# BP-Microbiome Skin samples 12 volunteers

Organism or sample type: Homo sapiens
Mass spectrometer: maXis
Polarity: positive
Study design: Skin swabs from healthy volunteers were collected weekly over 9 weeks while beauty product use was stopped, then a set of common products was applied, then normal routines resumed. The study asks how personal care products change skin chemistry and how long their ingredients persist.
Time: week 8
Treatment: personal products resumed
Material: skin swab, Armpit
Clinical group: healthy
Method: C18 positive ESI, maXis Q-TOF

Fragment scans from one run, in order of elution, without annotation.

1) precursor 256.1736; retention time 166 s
| m/z | rel. int. |
|---|---|
| 89.056 | 924 |
| 93.045 | 599 |
| 111.079 | 712 |
| 111.097 | 824 |
| 116.970 | 999 |
| 130.110 | 774 |
| 148.968 | 762 |
| 153.158 | 500 |
| 167.139 | 450 |
| 178.976 | 162 |
| 201.009 | 500 |
| 210.054 | 737 |
| 218.084 | 849 |
| 219.213 | 674 |
| 220.043 | 325 |
| 237.188 | 774 |
| 239.150 | 549 |
| 239.189 | 787 |

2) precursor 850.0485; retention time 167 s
| m/z | rel. int. |
|---|---|
| 161.059 | 221 |
| 161.091 | 237 |
| 246.919 | 268 |
| 375.164 | 231 |
| 391.941 | 342 |
| 410.975 | 305 |
| 441.204 | 315 |
| 448.542 | 279 |
| 471.970 | 237 |
| 500.922 | 294 |
| 516.146 | 258 |
| 531.143 | 237 |
| 563.230 | 226 |
| 563.282 | 310 |
| 565.077 | 237 |
| 569.195 | 221 |
| 586.108 | 289 |
| 605.221 | 479 |
| 606.225 | 300 |
| 613.044 | 258 |
| 629.659 | 300 |
| 655.967 | 258 |
| 665.266 | 247 |
| 717.203 | 300 |
| 761.506 | 273 |
| 807.994 | 999 |
| 808.928 | 216 |
| 809.996 | 221 |

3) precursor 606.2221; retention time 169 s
| m/z | rel. int. |
|---|---|
| 127.083 | 769 |
| 181.054 | 769 |
| 190.066 | 756 |
| 211.072 | 864 |
| 233.070 | 999 |
| 250.107 | 729 |
| 265.103 | 675 |
| 304.037 | 796 |
| 325.208 | 742 |
| 333.153 | 634 |
| 343.107 | 851 |
| 371.161 | 513 |
| 388.188 | 621 |
| 420.320 | 554 |
| 420.349 | 432 |
| 445.171 | 486 |
| 447.200 | 445 |
| 448.234 | 634 |
| 471.168 | 445 |
| 483.104 | 472 |
| 529.065 | 500 |
| 537.079 | 554 |
| 559.124 | 486 |
| 591.294 | 634 |
| 603.264 | 486 |
| 603.323 | 702 |
| 604.168 | 527 |
| 606.223 | 581 |

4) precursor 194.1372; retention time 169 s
| m/z | rel. int. |
|---|---|
| 113.029 | 482 |
| 133.086 | 999 |
| 163.106 | 301 |
| 175.099 | 422 |

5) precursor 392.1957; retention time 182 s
| m/z | rel. int. |
|---|---|
| 149.026 | 737 |
| 152.080 | 562 |
| 166.026 | 837 |
| 167.030 | 724 |
| 177.093 | 599 |
| 182.910 | 612 |
| 189.099 | 587 |
| 193.079 | 549 |
| 195.134 | 175 |
| 201.054 | 712 |
| 219.104 | 400 |
| 221.120 | 699 |
| 231.017 | 687 |
| 237.035 | 500 |
| 260.141 | 362 |
| 274.924 | 312 |
| 281.086 | 562 |
| 308.008 | 162 |
| 311.187 | 649 |
| 321.209 | 475 |
| 322.946 | 587 |
| 330.181 | 699 |
| 339.262 | 612 |
| 347.188 | 999 |
| 351.099 | 724 |
| 353.136 | 462 |
| 375.193 | 612 |
| 376.106 | 187 |

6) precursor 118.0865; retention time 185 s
| m/z | rel. int. |
|---|---|
| 107.522 | 126 |
| 118.086 | 999 |

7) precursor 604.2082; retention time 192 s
| m/z | rel. int. |
|---|---|
| 103.951 | 146 |
| 167.073 | 161 |
| 168.073 | 169 |
| 173.100 | 143 |
| 207.105 | 178 |
| 209.078 | 193 |
| 217.125 | 143 |
| 226.836 | 181 |
| 227.056 | 172 |
| 233.161 | 184 |
| 245.067 | 169 |
| 245.997 | 146 |
| 246.076 | 166 |
| 263.084 | 235 |
| 264.084 | 137 |
| 281.089 | 226 |
| 283.156 | 137 |
| 285.120 | 166 |
| 300.187 | 140 |
| 344.050 | 164 |
| 363.093 | 137 |
| 373.070 | 175 |
| 375.143 | 158 |
| 415.161 | 999 |
| 416.164 | 303 |
| 433.194 | 134 |
| 496.496 | 155 |
| 604.208 | 155 |

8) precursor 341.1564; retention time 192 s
| m/z | rel. int. |
|---|---|
| 114.088 | 282 |
| 137.060 | 564 |
| 149.096 | 305 |
| 155.809 | 282 |
| 167.106 | 244 |
| 185.094 | 450 |
| 190.096 | 366 |
| 193.120 | 305 |
| 199.074 | 336 |
| 203.125 | 381 |
| 239.121 | 427 |
| 257.203 | 336 |
| 263.103 | 343 |
| 263.332 | 46 |
| 282.745 | 305 |
| 303.025 | 206 |
| 303.171 | 526 |
| 306.134 | 313 |
| 311.086 | 259 |
| 323.189 | 366 |
| 325.071 | 267 |
| 341.158 | 999 |

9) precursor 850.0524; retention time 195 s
| m/z | rel. int. |
|---|---|
| 145.049 | 409 |
| 153.018 | 375 |
| 233.046 | 375 |
| 233.119 | 349 |
| 245.137 | 342 |
| 250.920 | 329 |
| 319.925 | 342 |
| 331.114 | 731 |
| 340.934 | 550 |
| 356.074 | 436 |
| 364.151 | 322 |
| 367.219 | 416 |
| 375.143 | 329 |
| 375.185 | 329 |
| 417.151 | 382 |
| 439.248 | 369 |
| 455.150 | 483 |
| 564.953 | 422 |
| 593.199 | 322 |
| 639.117 | 396 |
| 689.238 | 375 |
| 720.267 | 309 |
| 734.178 | 309 |
| 747.722 | 335 |
| 807.992 | 999 |
| 809.006 | 510 |
| 840.911 | 362 |
| 847.709 | 396 |

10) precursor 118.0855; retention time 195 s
| m/z | rel. int. |
|---|---|
| 102.057 | 145 |
| 118.087 | 999 |

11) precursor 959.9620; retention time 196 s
| m/z | rel. int. |
|---|---|
| 271.124 | 451 |
| 294.941 | 346 |
| 303.191 | 285 |
| 322.971 | 421 |
| 353.046 | 390 |
| 353.102 | 278 |
| 388.042 | 308 |
| 401.120 | 338 |
| 431.070 | 315 |
| 443.135 | 300 |
| 467.060 | 315 |
| 480.224 | 413 |
| 501.218 | 346 |
| 502.213 | 353 |
| 550.947 | 338 |
| 591.129 | 293 |
| 629.165 | 338 |
| 683.317 | 458 |
| 695.201 | 300 |
| 709.255 | 278 |
| 713.964 | 323 |
| 718.172 | 285 |
| 720.278 | 323 |
| 829.381 | 406 |
| 879.305 | 458 |
| 940.222 | 368 |
| 957.993 | 999 |
| 959.967 | 593 |

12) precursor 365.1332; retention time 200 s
| m/z | rel. int. |
|---|---|
| 132.006 | 192 |
| 137.060 | 368 |
| 163.076 | 408 |
| 167.073 | 496 |
| 168.087 | 456 |
| 169.044 | 336 |
| 179.062 | 408 |
| 182.061 | 424 |
| 189.094 | 527 |
| 191.873 | 631 |
| 195.125 | 256 |
| 209.027 | 352 |
| 213.087 | 320 |
| 248.137 | 448 |
| 281.223 | 288 |
| 293.226 | 320 |
| 295.127 | 296 |
| 303.198 | 264 |
| 310.192 | 280 |
| 314.112 | 360 |
| 329.213 | 384 |
| 333.139 | 392 |
| 337.164 | 392 |
| 362.309 | 503 |
| 363.169 | 519 |
| 363.218 | 192 |
| 363.264 | 272 |
| 365.137 | 999 |

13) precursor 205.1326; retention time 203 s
| m/z | rel. int. |
|---|---|
| 139.980 | 196 |
| 149.106 | 385 |
| 162.031 | 331 |
| 164.034 | 263 |
| 184.073 | 358 |
| 197.026 | 371 |
| 205.130 | 999 |

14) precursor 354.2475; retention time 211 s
| m/z | rel. int. |
|---|---|
| 89.062 | 299 |
| 103.078 | 371 |
| 104.079 | 268 |
| 115.112 | 190 |
| 123.079 | 309 |
| 129.067 | 263 |
| 145.049 | 345 |
| 147.103 | 999 |
| 151.077 | 247 |
| 165.133 | 319 |
| 173.124 | 227 |
| 183.034 | 190 |
| 189.119 | 283 |
| 196.076 | 273 |
| 205.085 | 288 |
| 227.129 | 247 |
| 249.150 | 227 |
| 253.173 | 288 |
| 254.174 | 201 |
| 257.149 | 211 |
| 270.947 | 237 |
| 313.141 | 227 |
| 314.063 | 268 |
| 332.222 | 175 |
| 335.178 | 180 |
| 337.219 | 247 |
| 338.359 | 175 |
| 352.205 | 216 |

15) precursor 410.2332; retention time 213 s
| m/z | rel. int. |
|---|---|
| 99.043 | 430 |
| 155.073 | 999 |
| 166.837 | 639 |
| 167.074 | 543 |
| 168.066 | 333 |
| 209.119 | 368 |
| 220.091 | 359 |
| 232.143 | 394 |
| 261.143 | 315 |
| 264.844 | 237 |
| 265.151 | 289 |
| 273.144 | 657 |
| 274.912 | 342 |
| 293.172 | 561 |
| 317.146 | 394 |
| 343.170 | 464 |
| 345.124 | 350 |
| 348.011 | 639 |
| 359.259 | 386 |
| 373.236 | 105 |
| 375.255 | 377 |
| 383.218 | 228 |
| 389.140 | 386 |
| 391.178 | 359 |
| 393.210 | 386 |
| 394.208 | 350 |
| 407.051 | 166 |
| 410.236 | 386 |

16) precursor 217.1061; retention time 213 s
| m/z | rel. int. |
|---|---|
| 111.045 | 491 |
| 183.105 | 383 |
| 193.986 | 283 |
| 201.136 | 208 |
| 217.105 | 999 |

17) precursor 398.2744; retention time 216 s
| m/z | rel. int. |
|---|---|
| 89.058 | 133 |
| 97.067 | 129 |
| 103.079 | 327 |
| 129.094 | 110 |
| 133.089 | 250 |
| 147.100 | 237 |
| 173.119 | 264 |
| 175.081 | 135 |
| 175.792 | 147 |
| 195.106 | 133 |
| 204.030 | 144 |
| 209.122 | 106 |
| 221.015 | 126 |
| 235.163 | 104 |
| 253.151 | 131 |
| 253.914 | 126 |
| 279.183 | 124 |
| 293.192 | 115 |
| 333.999 | 147 |
| 334.137 | 117 |
| 354.901 | 106 |
| 355.141 | 147 |
| 360.975 | 104 |
| 365.263 | 129 |
| 381.251 | 104 |
| 387.119 | 162 |
| 395.274 | 108 |
| 398.274 | 999 |

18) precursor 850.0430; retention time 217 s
| m/z | rel. int. |
|---|---|
| 181.049 | 595 |
| 237.060 | 371 |
| 241.961 | 363 |
| 286.111 | 380 |
| 299.935 | 462 |
| 307.095 | 371 |
| 317.985 | 380 |
| 331.164 | 396 |
| 355.220 | 512 |
| 357.118 | 446 |
| 401.025 | 421 |
| 425.115 | 454 |
| 461.103 | 380 |
| 549.301 | 363 |
| 583.969 | 454 |
| 608.892 | 619 |
| 625.183 | 471 |
| 651.296 | 388 |
| 654.237 | 438 |
| 698.202 | 438 |
| 783.674 | 454 |
| 801.234 | 545 |
| 806.922 | 371 |
| 807.995 | 999 |
| 809.041 | 694 |
| 810.002 | 462 |
| 847.271 | 429 |
| 850.036 | 941 |

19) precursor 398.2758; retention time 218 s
| m/z | rel. int. |
|---|---|
| 101.061 | 411 |
| 103.077 | 569 |
| 105.032 | 301 |
| 129.099 | 234 |
| 147.098 | 263 |
| 154.102 | 215 |
| 173.077 | 301 |
| 187.030 | 306 |
| 197.121 | 306 |
| 228.096 | 205 |
| 231.063 | 282 |
| 269.014 | 205 |
| 272.094 | 330 |
| 281.226 | 253 |
| 306.917 | 220 |
| 317.178 | 182 |
| 327.190 | 253 |
| 328.122 | 220 |
| 346.999 | 339 |
| 359.240 | 196 |
| 361.115 | 225 |
| 361.244 | 225 |
| 363.245 | 220 |
| 363.272 | 253 |
| 364.238 | 191 |
| 365.192 | 330 |
| 396.263 | 210 |
| 398.271 | 999 |

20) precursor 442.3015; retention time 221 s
| m/z | rel. int. |
|---|---|
| 85.065 | 376 |
| 104.081 | 391 |
| 117.050 | 252 |
| 121.063 | 319 |
| 125.094 | 283 |
| 129.088 | 258 |
| 141.097 | 273 |
| 166.116 | 232 |
| 177.110 | 263 |
| 191.128 | 288 |
| 227.085 | 268 |
| 243.125 | 216 |
| 247.080 | 252 |
| 247.240 | 304 |
| 255.113 | 216 |
| 267.165 | 242 |
| 270.107 | 330 |
| 309.035 | 263 |
| 317.178 | 288 |
| 327.024 | 288 |
| 331.117 | 258 |
| 341.235 | 273 |
| 353.229 | 242 |
| 359.123 | 350 |
| 376.878 | 211 |
| 387.139 | 314 |
| 425.265 | 335 |
| 442.301 | 999 |

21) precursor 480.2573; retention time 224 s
| m/z | rel. int. |
|---|---|
| 107.048 | 296 |
| 133.063 | 254 |
| 167.078 | 370 |
| 189.128 | 380 |
| 190.066 | 275 |
| 193.048 | 248 |
| 205.089 | 407 |
| 206.094 | 365 |
| 211.075 | 312 |
| 216.011 | 312 |
| 221.053 | 243 |
| 231.120 | 275 |
| 235.092 | 677 |
| 261.136 | 418 |
| 271.835 | 264 |
| 272.078 | 365 |
| 281.159 | 280 |
| 283.126 | 317 |
| 283.177 | 565 |
| 313.021 | 296 |
| 331.168 | 333 |
| 351.121 | 301 |
| 355.104 | 248 |
| 383.144 | 354 |
| 441.152 | 999 |
| 441.204 | 296 |
| 442.140 | 338 |
| 458.064 | 280 |

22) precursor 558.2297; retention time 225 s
| m/z | rel. int. |
|---|---|
| 117.091 | 320 |
| 136.077 | 254 |
| 140.069 | 999 |
| 141.073 | 279 |
| 175.149 | 254 |
| 182.045 | 213 |
| 226.086 | 269 |
| 239.090 | 350 |
| 285.181 | 254 |
| 296.332 | 208 |
| 298.983 | 279 |
| 301.204 | 223 |
| 359.040 | 269 |
| 365.309 | 259 |
| 397.098 | 259 |
| 402.228 | 223 |
| 416.214 | 249 |
| 423.489 | 213 |
| 431.190 | 203 |
| 473.133 | 223 |
| 487.220 | 228 |
| 509.676 | 304 |
| 536.494 | 314 |
| 539.002 | 254 |
| 539.514 | 320 |
| 539.694 | 269 |
| 555.295 | 203 |
| 555.717 | 259 |

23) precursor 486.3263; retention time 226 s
| m/z | rel. int. |
|---|---|
| 87.040 | 265 |
| 89.064 | 270 |
| 103.073 | 246 |
| 147.101 | 275 |
| 192.127 | 275 |
| 193.123 | 275 |
| 207.054 | 232 |
| 226.770 | 298 |
| 228.141 | 241 |
| 253.059 | 341 |
| 257.079 | 312 |
| 275.109 | 298 |
| 280.114 | 241 |
| 307.105 | 275 |
| 315.117 | 213 |
| 331.038 | 213 |
| 343.387 | 237 |
| 345.992 | 204 |
| 362.189 | 218 |
| 417.269 | 260 |
| 420.157 | 232 |
| 426.842 | 246 |
| 431.252 | 256 |
| 436.282 | 213 |
| 456.895 | 223 |
| 467.270 | 213 |
| 469.297 | 223 |
| 486.327 | 999 |

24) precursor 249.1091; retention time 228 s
| m/z | rel. int. |
|---|---|
| 95.085 | 280 |
| 99.053 | 333 |
| 137.007 | 492 |
| 153.052 | 303 |
| 232.079 | 83 |
| 249.106 | 999 |

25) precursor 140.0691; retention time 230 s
| m/z | rel. int. |
|---|---|
| 79.021 | 351 |
| 82.029 | 999 |
| 84.958 | 384 |
| 98.956 | 364 |
| 102.971 | 437 |
| 116.964 | 404 |
| 120.980 | 423 |
| 121.937 | 40 |
| 140.071 | 721 |

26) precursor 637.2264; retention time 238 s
| m/z | rel. int. |
|---|---|
| 107.088 | 422 |
| 159.119 | 430 |
| 211.133 | 503 |
| 223.091 | 422 |
| 235.105 | 430 |
| 287.175 | 447 |
| 295.095 | 398 |
| 310.115 | 463 |
| 311.096 | 333 |
| 323.171 | 300 |
| 328.940 | 414 |
| 345.249 | 447 |
| 399.116 | 300 |
| 431.132 | 357 |
| 435.083 | 366 |
| 439.144 | 495 |
| 440.144 | 755 |
| 448.238 | 390 |
| 458.154 | 309 |
| 460.164 | 366 |
| 590.114 | 333 |
| 601.371 | 439 |
| 634.011 | 309 |
| 634.582 | 341 |
| 635.223 | 406 |
| 635.348 | 349 |
| 635.382 | 349 |
| 637.229 | 999 |

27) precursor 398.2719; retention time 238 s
| m/z | rel. int. |
|---|---|
| 103.075 | 367 |
| 103.093 | 335 |
| 105.079 | 184 |
| 132.093 | 437 |
| 132.988 | 270 |
| 140.067 | 243 |
| 145.102 | 232 |
| 147.103 | 923 |
| 247.137 | 216 |
| 251.131 | 167 |
| 271.206 | 275 |
| 275.172 | 189 |
| 287.006 | 238 |
| 306.231 | 248 |
| 315.089 | 275 |
| 323.210 | 243 |
| 327.233 | 243 |
| 329.159 | 178 |
| 329.246 | 189 |
| 361.198 | 324 |
| 361.236 | 189 |
| 365.233 | 335 |
| 370.127 | 308 |
| 380.250 | 194 |
| 380.285 | 265 |
| 394.764 | 200 |
| 396.258 | 227 |
| 398.272 | 999 |

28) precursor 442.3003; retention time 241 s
| m/z | rel. int. |
|---|---|
| 103.075 | 264 |
| 127.072 | 184 |
| 149.055 | 184 |
| 153.065 | 279 |
| 158.964 | 191 |
| 171.097 | 187 |
| 175.136 | 290 |
| 185.092 | 198 |
| 196.126 | 206 |
| 239.078 | 231 |
| 251.156 | 202 |
| 276.162 | 217 |
| 291.052 | 217 |
| 295.136 | 213 |
| 301.336 | 268 |
| 341.228 | 198 |
| 342.080 | 187 |
| 350.198 | 213 |
| 353.013 | 224 |
| 362.946 | 257 |
| 383.288 | 195 |
| 388.250 | 184 |
| 391.214 | 176 |
| 408.215 | 195 |
| 410.129 | 187 |
| 426.095 | 206 |
| 427.277 | 235 |
| 442.301 | 999 |

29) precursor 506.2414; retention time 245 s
| m/z | rel. int. |
|---|---|
| 109.898 | 946 |
| 115.054 | 852 |
| 172.943 | 826 |
| 175.075 | 959 |
| 177.117 | 799 |
| 196.957 | 559 |
| 203.069 | 586 |
| 208.961 | 666 |
| 227.130 | 879 |
| 243.125 | 933 |
| 247.112 | 879 |
| 250.017 | 999 |
| 267.133 | 653 |
| 291.208 | 519 |
| 309.148 | 972 |
| 310.154 | 573 |
| 341.948 | 972 |
| 346.118 | 693 |
| 417.038 | 466 |
| 419.176 | 706 |
| 431.202 | 546 |
| 437.275 | 506 |
| 443.160 | 626 |
| 443.232 | 546 |
| 451.257 | 533 |
| 462.158 | 839 |
| 498.484 | 812 |
| 506.240 | 506 |

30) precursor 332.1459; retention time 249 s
| m/z | rel. int. |
|---|---|
| 92.957 | 364 |
| 105.034 | 530 |
| 107.084 | 358 |
| 130.056 | 296 |
| 131.058 | 370 |
| 133.084 | 284 |
| 137.060 | 345 |
| 139.109 | 216 |
| 144.893 | 37 |
| 149.060 | 999 |
| 149.102 | 364 |
| 150.064 | 308 |
| 151.096 | 136 |
| 153.008 | 80 |
| 167.078 | 444 |
| 167.104 | 308 |
| 169.112 | 358 |
| 173.127 | 364 |
| 178.031 | 166 |
| 185.151 | 314 |
| 197.060 | 444 |
| 219.172 | 321 |
| 249.084 | 333 |
| 269.170 | 253 |
| 275.004 | 80 |
| 275.865 | 92 |
| 311.190 | 382 |
| 328.684 | 130 |

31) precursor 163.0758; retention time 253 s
| m/z | rel. int. |
|---|---|
| 91.058 | 198 |
| 91.128 | 40 |
| 105.035 | 471 |
| 106.037 | 237 |
| 163.078 | 999 |

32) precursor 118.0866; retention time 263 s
| m/z | rel. int. |
|---|---|
| 75.640 | 49 |
| 118.087 | 999 |

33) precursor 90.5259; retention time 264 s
| m/z | rel. int. |
|---|---|
| 88.024 | 999 |

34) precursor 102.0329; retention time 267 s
| m/z | rel. int. |
|---|---|
| 79.334 | 114 |
| 79.513 | 438 |
| 79.729 | 184 |
| 88.545 | 53 |
| 90.525 | 999 |
| 97.027 | 491 |
| 99.526 | 158 |

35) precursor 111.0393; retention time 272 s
| m/z | rel. int. |
|---|---|
| 79.016 | 573 |
| 88.068 | 426 |
| 96.010 | 793 |
| 100.037 | 999 |
| 109.082 | 294 |

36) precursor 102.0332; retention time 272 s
| m/z | rel. int. |
|---|---|
| 84.957 | 865 |
| 88.031 | 179 |
| 97.028 | 910 |
| 97.108 | 313 |
| 98.025 | 999 |
| 98.058 | 89 |

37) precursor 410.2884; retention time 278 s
| m/z | rel. int. |
|---|---|
| 95.087 | 121 |
| 110.077 | 112 |
| 123.081 | 102 |
| 132.086 | 121 |
| 139.076 | 137 |
| 161.092 | 104 |
| 162.110 | 92 |
| 167.101 | 88 |
| 188.062 | 86 |
| 207.137 | 112 |
| 216.920 | 84 |
| 232.188 | 133 |
| 233.079 | 86 |
| 239.167 | 108 |
| 249.178 | 98 |
| 270.088 | 96 |
| 277.154 | 90 |
| 280.131 | 92 |
| 280.993 | 114 |
| 325.226 | 88 |
| 351.226 | 88 |
| 362.261 | 102 |
| 377.047 | 100 |
| 377.275 | 100 |
| 392.862 | 116 |
| 395.238 | 88 |
| 408.203 | 102 |
| 410.291 | 999 |

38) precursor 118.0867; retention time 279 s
| m/z | rel. int. |
|---|---|
| 80.946 | 117 |
| 118.086 | 999 |

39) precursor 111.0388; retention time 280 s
| m/z | rel. int. |
|---|---|
| 74.976 | 493 |
| 79.016 | 416 |
| 80.918 | 222 |
| 82.021 | 347 |
| 87.004 | 999 |
| 88.024 | 902 |
| 88.080 | 139 |
| 91.027 | 541 |
| 97.027 | 472 |
| 99.012 | 500 |
| 100.030 | 416 |
| 102.031 | 381 |
| 105.014 | 569 |
| 107.014 | 347 |
| 108.962 | 278 |
| 111.037 | 472 |

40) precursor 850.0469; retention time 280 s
| m/z | rel. int. |
|---|---|
| 101.061 | 185 |
| 122.075 | 248 |
| 135.082 | 175 |
| 164.057 | 164 |
| 165.093 | 199 |
| 171.098 | 238 |
| 225.936 | 227 |
| 227.166 | 178 |
| 240.029 | 199 |
| 251.103 | 182 |
| 268.923 | 192 |
| 285.154 | 161 |
| 319.121 | 192 |
| 320.917 | 234 |
| 332.178 | 178 |
| 359.953 | 164 |
| 379.127 | 178 |
| 462.013 | 234 |
| 463.257 | 251 |
| 522.084 | 164 |
| 565.956 | 182 |
| 575.306 | 185 |
| 735.284 | 220 |
| 805.150 | 203 |
| 807.999 | 999 |
| 829.347 | 206 |
| 844.241 | 161 |
| 850.038 | 265 |

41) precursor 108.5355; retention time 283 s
| m/z | rel. int. |
|---|---|
| 87.007 | 480 |
| 88.563 | 130 |
| 97.539 | 372 |
| 98.511 | 999 |
| 106.517 | 90 |
| 108.537 | 384 |

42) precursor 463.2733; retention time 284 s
| m/z | rel. int. |
|---|---|
| 97.102 | 693 |
| 194.088 | 628 |
| 214.919 | 790 |
| 227.127 | 838 |
| 228.135 | 709 |
| 235.139 | 677 |
| 237.219 | 693 |
| 249.110 | 919 |
| 257.143 | 660 |
| 320.988 | 725 |
| 327.154 | 758 |
| 341.114 | 822 |
| 354.205 | 935 |
| 359.798 | 612 |
| 365.199 | 902 |
| 368.916 | 886 |
| 389.172 | 548 |
| 389.285 | 612 |
| 403.246 | 580 |
| 409.228 | 999 |
| 426.251 | 822 |
| 429.244 | 790 |
| 429.294 | 580 |
| 430.188 | 790 |
| 430.233 | 902 |
| 431.504 | 612 |
| 447.116 | 854 |
| 449.216 | 806 |

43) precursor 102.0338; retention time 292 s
| m/z | rel. int. |
|---|---|
| 79.015 | 629 |
| 84.052 | 324 |
| 88.024 | 999 |
| 97.029 | 555 |
| 100.033 | 620 |

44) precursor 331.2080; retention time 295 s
| m/z | rel. int. |
|---|---|
| 105.033 | 359 |
| 117.966 | 401 |
| 149.058 | 999 |
| 157.085 | 263 |
| 171.118 | 335 |
| 187.093 | 269 |
| 189.113 | 311 |
| 236.042 | 197 |
| 252.184 | 251 |
| 253.227 | 275 |
| 272.196 | 311 |
| 273.144 | 365 |
| 279.233 | 233 |
| 290.879 | 138 |
| 290.957 | 305 |
| 295.218 | 251 |
| 298.203 | 275 |
| 299.238 | 239 |
| 300.677 | 359 |
| 312.662 | 227 |
| 314.221 | 305 |
| 331.209 | 203 |

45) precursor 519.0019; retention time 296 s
| m/z | rel. int. |
|---|---|
| 85.059 | 535 |
| 123.079 | 559 |
| 125.094 | 737 |
| 143.995 | 559 |
| 159.082 | 571 |
| 207.117 | 523 |
| 217.140 | 654 |
| 224.087 | 512 |
| 229.928 | 535 |
| 234.934 | 773 |
| 239.100 | 678 |
| 279.113 | 607 |
| 292.940 | 559 |
| 293.131 | 512 |
| 318.163 | 868 |
| 355.100 | 868 |
| 360.085 | 797 |
| 395.471 | 535 |
| 411.023 | 512 |
| 424.181 | 797 |
| 440.265 | 535 |
| 455.197 | 535 |
| 458.963 | 571 |
| 459.180 | 654 |
| 480.482 | 999 |
| 483.174 | 523 |
| 499.007 | 666 |
| 519.000 | 523 |

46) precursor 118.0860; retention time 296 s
| m/z | rel. int. |
|---|---|
| 101.023 | 92 |
| 118.088 | 999 |

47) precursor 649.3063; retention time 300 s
| m/z | rel. int. |
|---|---|
| 133.105 | 523 |
| 155.069 | 648 |
| 173.082 | 531 |
| 179.118 | 593 |
| 202.098 | 398 |
| 207.143 | 632 |
| 217.109 | 476 |
| 234.064 | 515 |
| 274.091 | 492 |
| 283.113 | 507 |
| 307.227 | 398 |
| 326.119 | 367 |
| 328.208 | 468 |
| 335.225 | 476 |
| 337.098 | 999 |
| 351.241 | 851 |
| 368.206 | 414 |
| 425.221 | 359 |
| 433.209 | 367 |
| 469.112 | 406 |
| 472.299 | 500 |
| 506.271 | 398 |
| 560.912 | 429 |
| 589.371 | 406 |
| 615.400 | 382 |
| 633.366 | 359 |
| 634.187 | 390 |
| 649.299 | 819 |

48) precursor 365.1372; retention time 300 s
| m/z | rel. int. |
|---|---|
| 93.068 | 510 |
| 137.093 | 352 |
| 139.015 | 172 |
| 181.124 | 352 |
| 240.226 | 288 |
| 240.288 | 122 |
| 240.960 | 208 |
| 241.090 | 288 |
| 243.010 | 244 |
| 243.885 | 43 |
| 275.205 | 338 |
| 281.944 | 165 |
| 294.006 | 439 |
| 305.144 | 187 |
| 327.255 | 194 |
| 330.235 | 302 |
| 337.047 | 295 |
| 349.202 | 244 |
| 365.133 | 999 |

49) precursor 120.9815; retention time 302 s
| m/z | rel. int. |
|---|---|
| 84.963 | 900 |
| 88.022 | 816 |
| 102.970 | 999 |
| 105.849 | 647 |
| 110.150 | 352 |
| 111.035 | 408 |

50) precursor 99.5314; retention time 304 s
| m/z | rel. int. |
|---|---|
| 79.019 | 506 |
| 80.995 | 460 |
| 87.003 | 440 |
| 88.022 | 999 |
| 97.004 | 266 |
| 98.027 | 373 |

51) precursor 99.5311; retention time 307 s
| m/z | rel. int. |
|---|---|
| 87.004 | 293 |
| 88.024 | 587 |
| 97.028 | 999 |
